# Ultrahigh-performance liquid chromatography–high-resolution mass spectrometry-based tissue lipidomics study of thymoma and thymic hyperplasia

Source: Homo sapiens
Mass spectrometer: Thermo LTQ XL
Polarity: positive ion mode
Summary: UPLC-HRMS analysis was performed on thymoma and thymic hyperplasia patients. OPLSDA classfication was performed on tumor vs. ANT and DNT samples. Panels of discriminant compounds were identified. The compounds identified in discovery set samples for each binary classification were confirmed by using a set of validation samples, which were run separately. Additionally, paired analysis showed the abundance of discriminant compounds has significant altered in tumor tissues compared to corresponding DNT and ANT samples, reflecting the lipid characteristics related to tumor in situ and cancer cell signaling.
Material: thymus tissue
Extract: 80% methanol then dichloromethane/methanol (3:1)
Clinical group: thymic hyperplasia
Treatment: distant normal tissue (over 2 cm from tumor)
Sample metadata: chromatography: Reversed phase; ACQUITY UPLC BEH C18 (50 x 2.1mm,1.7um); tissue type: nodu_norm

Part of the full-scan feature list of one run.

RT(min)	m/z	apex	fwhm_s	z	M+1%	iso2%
17.69	881.756	2.8e3	9	-	-	-
17.71	885.784	1.3e4	7	1	54	22
17.71	101.098	1.3e4	4	-	-	-
17.71	196.771	8.6e3	5	-	-	-
17.71	504.305	4.2e3	6	-	-	-
17.71	937.897	3.8e3	7	-	-	-
17.71	618.094	3.1e3	20	-	-	-
17.71	102.131	2.2e3	6	-	-	-
17.73	863.823	4.4e3	15	-	-	-
17.73	901.759	4.3e3	6	1	76	-
17.74	772.271	2.6e3	11	-	-	-
17.76	806.792	3.2e3	10	1	60	-
17.78	986.907	1.8e4	8	1	63	-
17.78	103.653	1.0e4	5	-	-	-
17.78	937.816	3.5e3	7	1	81	-
17.78	916.902	2.5e3	10	-	-	-
17.80	100.762	2.5e4	6	-	-	-
17.80	100.874	1.4e4	5	-	-	-
17.80	937.884	4.8e3	4	-	-	-
17.80	850.817	3.1e3	7	-	-	-
17.81	103.877	1.5e4	5	-	-	-
17.81	911.799	1.0e4	6	1	61	20
17.81	103.988	4.2e3	4	-	-	-
17.85	730.571	1.2e4	7	1	45	-
17.87	480.306	2.0e4	6	1	16	-
17.87	141.138	2.5e3	8	-	-	-
17.88	814.798	2.3e3	7	-	-	-
